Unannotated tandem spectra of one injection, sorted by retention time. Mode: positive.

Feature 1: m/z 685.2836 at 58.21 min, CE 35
(609.4111,0.02) (653.3608,1.00)

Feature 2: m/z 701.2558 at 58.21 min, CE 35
(625.3569,0.02) (669.3298,1.00)

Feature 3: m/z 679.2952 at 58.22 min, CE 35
(271.1990,0.10) (363.2326,0.06) (434.1576,0.04) (512.5610,0.05) (522.2669,0.07) (530.4448,0.05) (531.2001,0.16) (542.5706,0.05) (585.2598,0.07) (601.4222,0.09) (611.4498,0.27) (627.3820,0.05) (629.4610,0.18) (633.0234,0.05) (635.5200,0.07) (643.3304,0.25) (647.3656,0.33) (660.8028,0.21) (661.4169,1.00) (667.9503,0.14) (669.7164,0.07) (670.3697,0.09)

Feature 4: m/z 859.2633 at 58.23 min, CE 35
(271.0990,0.74) (272.1317,0.03) (313.1385,0.04) (349.2068,0.02) (433.2260,0.11) (475.1610,0.04) (501.1763,0.02) (519.1373,1.00) (520.1670,0.06) (611.2448,0.11) (773.2427,0.03) (840.4952,0.03) (841.3571,0.03)

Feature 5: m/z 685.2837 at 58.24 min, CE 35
(653.3611,1.00)

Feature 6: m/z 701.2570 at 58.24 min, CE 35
(625.3755,0.03) (669.3299,1.00)

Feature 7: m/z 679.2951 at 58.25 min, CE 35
(257.0759,0.11) (303.3056,0.13) (427.2462,0.13) (490.5835,0.10) (508.3892,0.15) (510.5361,0.11) (522.3188,0.32) (530.5385,0.11) (539.5490,0.10) (554.2442,0.11) (571.1498,0.14) (602.3412,0.14) (617.5200,0.13) (629.3190,0.31) (633.0189,0.11) (643.2249,0.49) (646.4785,0.13) (647.5555,0.63) (651.9694,0.15) (656.5764,0.10) (660.3218,0.61) (661.2996,1.00)

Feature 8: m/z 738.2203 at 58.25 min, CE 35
(271.0842,1.00) (272.1342,0.89) (273.0779,0.46) (274.1570,0.08) (313.0714,0.02) (434.2383,0.02) (435.2863,0.05) (476.1572,0.05) (477.3160,0.03) (487.1882,0.03) (488.2104,0.03) (489.2272,0.04) (502.4360,0.02) (519.1838,0.18) (520.1587,0.35) (521.1639,0.75) (522.2203,0.14) (650.2015,0.03) (651.1808,0.14) (652.1805,0.05) (692.9727,0.03) (719.2833,0.07)

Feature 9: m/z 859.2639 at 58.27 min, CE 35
(271.1063,0.81) (272.1512,0.02) (367.1729,0.02) (433.1501,0.09) (475.2063,0.02) (519.1486,1.00) (520.2052,0.05) (611.3934,0.07) (727.1082,0.04) (840.2817,0.02) (841.3933,0.04)

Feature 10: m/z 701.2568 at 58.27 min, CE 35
(625.3793,0.03) (669.3292,1.00)

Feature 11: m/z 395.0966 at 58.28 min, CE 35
(118.9656,0.03) (127.0540,0.03) (146.9376,1.00) (165.0238,0.05) (231.1177,0.11) (273.0226,0.03) (291.1580,0.12) (376.3843,0.03) (377.2691,0.17)

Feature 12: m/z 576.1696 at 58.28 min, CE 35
(202.9498,0.04) (311.1607,0.05) (391.0507,0.04) (395.1306,1.00) (429.3736,0.06) (434.4547,0.05) (435.4506,0.06) (442.1769,0.05) (445.3882,0.05) (447.2849,0.07) (487.4012,0.07) (526.0912,0.05) (529.4716,0.09) (531.1905,0.13) (533.7559,0.06) (539.9747,0.07) (544.2925,0.15) (546.4138,0.10) (557.4321,0.50) (558.4893,0.14) (560.0230,0.08) (562.2311,0.05)

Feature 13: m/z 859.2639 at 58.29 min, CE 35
(271.0693,0.69) (272.1164,0.07) (433.2052,0.06) (519.1198,1.00) (520.1425,0.13) (611.2495,0.06) (727.1611,0.03) (841.4448,0.03)

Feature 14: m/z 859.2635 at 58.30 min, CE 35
(271.0641,0.79) (272.0890,0.04) (313.1131,0.03) (433.1661,0.09) (475.1691,0.02) (501.1602,0.02) (519.1095,1.00) (520.1479,0.08) (611.4291,0.07) (727.0381,0.03) (773.2445,0.02) (841.3464,0.04)

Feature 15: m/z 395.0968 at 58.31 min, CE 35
(119.0222,0.05) (127.0677,0.02) (146.9503,1.00) (165.0634,0.04) (231.0836,0.10) (268.1771,0.02) (273.1703,0.02) (291.1415,0.12) (376.4251,0.04) (377.3002,0.16)

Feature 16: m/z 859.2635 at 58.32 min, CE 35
(271.0767,0.68) (272.0204,0.06) (313.0489,0.03) (433.1080,0.09) (434.1594,0.02) (475.3188,0.02) (519.1706,1.00) (520.2043,0.14) (611.2464,0.05) (727.2175,0.04) (841.2828,0.03)

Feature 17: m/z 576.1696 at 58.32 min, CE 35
(359.1191,0.05) (395.0830,1.00) (400.1868,0.13) (407.3369,0.05) (418.3002,0.03) (429.1925,0.05) (433.2790,0.09) (435.3423,0.04) (443.2975,0.04) (475.2423,0.03) (476.3342,0.04) (495.2320,0.04) (501.8882,0.07) (514.7836,0.05) (529.5417,0.05) (531.4832,0.18) (540.4067,0.04) (544.3705,0.09) (547.4219,0.04) (557.5825,0.34) (558.4965,0.26) (566.8347,0.07)

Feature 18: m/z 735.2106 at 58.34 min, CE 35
(271.0775,1.00) (433.1339,0.05) (475.1057,0.02) (487.1981,0.05) (501.1068,0.02) (519.1539,0.52) (649.2327,0.06)

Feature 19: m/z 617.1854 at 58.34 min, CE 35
(297.2303,0.03) (315.2897,0.02) (441.2052,0.04) (453.1907,0.03) (455.1609,0.02) (460.2133,0.03) (464.3768,0.04) (530.9194,0.03) (553.3960,0.05) (555.3535,0.06) (556.4117,0.02) (571.4028,0.06) (572.4366,0.03) (573.3298,0.08) (580.7447,0.11) (581.4707,0.17) (582.4371,0.09) (585.2646,0.04) (598.4778,0.20) (599.3096,1.00) (600.3660,0.06) (602.4224,0.02)

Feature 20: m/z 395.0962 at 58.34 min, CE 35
(118.9309,0.06) (126.9907,0.03) (146.9731,1.00) (165.0276,0.04) (231.0768,0.11) (268.1798,0.02) (291.0716,0.13) (377.2088,0.12)

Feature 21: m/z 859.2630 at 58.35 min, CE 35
(271.0644,0.69) (272.0915,0.12) (313.1877,0.05) (349.1508,0.02) (433.1051,0.08) (519.1923,1.00) (520.2746,0.19) (611.2793,0.09) (727.1433,0.04) (841.2982,0.03) (842.4589,0.03)

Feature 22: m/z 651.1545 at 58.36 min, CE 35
(271.0823,1.00) (272.1116,0.14) (433.0732,0.04) (475.1618,0.04) (519.1348,0.57) (520.2654,0.12) (565.0882,0.05) (633.3031,0.02)

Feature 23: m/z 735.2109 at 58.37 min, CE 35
(271.0609,1.00) (433.1985,0.04) (475.1395,0.03) (487.2471,0.04) (519.2361,0.52) (649.2346,0.08) (717.2021,0.03)

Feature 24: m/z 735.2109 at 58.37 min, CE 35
(271.0630,1.00) (272.0546,0.14) (433.1185,0.04) (475.1711,0.03) (487.1772,0.06) (519.1734,0.57) (520.2808,0.13) (649.1589,0.07) (650.2451,0.02)

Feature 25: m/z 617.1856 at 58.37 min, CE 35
(314.9222,0.04) (441.3441,0.05) (451.4379,0.03) (497.1911,0.08) (523.2049,0.03) (525.9590,0.03) (537.0235,0.03) (542.4376,0.04) (553.1159,0.05) (554.5461,0.03) (555.3008,0.07) (564.4642,0.03) (572.5828,0.08) (573.3789,0.10) (580.1878,0.12) (581.2788,0.25) (582.4085,0.10) (584.2429,0.04) (588.9170,0.05) (598.4835,0.28) (599.3196,1.00) (600.2788,0.14)

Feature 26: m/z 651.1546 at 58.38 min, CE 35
(271.1225,1.00) (272.0748,0.13) (403.1843,0.03) (433.1204,0.05) (475.1157,0.04) (519.1522,0.59) (520.2162,0.13) (565.1210,0.06)

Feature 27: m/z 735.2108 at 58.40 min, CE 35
(271.0647,1.00) (433.1746,0.05) (475.1794,0.04) (487.1791,0.04) (519.0986,0.51) (649.2083,0.08)

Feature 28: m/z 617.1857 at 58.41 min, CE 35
(297.1382,0.06) (434.7483,0.04) (441.0474,0.04) (453.1458,0.05) (460.5555,0.04) (463.1787,0.06) (478.3602,0.07) (480.5320,0.07) (497.2392,0.04) (553.6546,0.08) (555.4968,0.05) (571.2789,0.04) (572.2305,0.09) (573.3348,0.14) (581.1610,0.18) (582.3894,0.08) (585.4586,0.04) (589.4437,0.04) (596.6508,0.04) (598.5201,0.31) (599.3460,1.00) (600.2625,0.06)

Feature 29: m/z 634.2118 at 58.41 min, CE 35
(271.2663,0.14) (287.2828,0.06) (409.2876,0.12) (433.1826,0.06) (439.3197,0.06) (452.5208,0.12) (453.3494,0.11) (482.3931,0.06) (508.2150,0.11) (509.1412,0.15) (519.3229,0.05) (552.0685,0.07) (553.0084,0.05) (559.8091,0.07) (572.2932,0.10) (589.3920,0.06) (597.6356,0.21) (601.4439,0.11) (602.5099,0.10) (615.3381,1.00) (616.4616,0.52) (619.3096,0.05)

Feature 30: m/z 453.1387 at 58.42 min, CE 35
(146.9577,1.00) (165.0758,0.06) (169.1055,0.05) (186.8334,0.09) (204.8600,0.07) (231.1774,0.07) (252.8311,0.05) (255.1065,0.09) (257.1928,0.05) (271.0652,0.21) (289.1816,0.14) (291.0918,0.19) (309.1415,0.18) (313.0805,0.11) (314.2118,0.06) (331.1874,0.07) (349.0600,0.05) (350.6519,0.11) (351.2807,0.38) (417.4420,0.07) (434.5125,0.29) (435.2520,0.52)

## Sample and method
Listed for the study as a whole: Petroselinum crispum, blank sample
Instrument: LTQ-FT (Thermo Fisher Scientific)
Sample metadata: cultivar: Paramount; organism: Petroselinum crispum; treatment: cultivation shelf grown
Dataset: LC-MS analysis of parsley
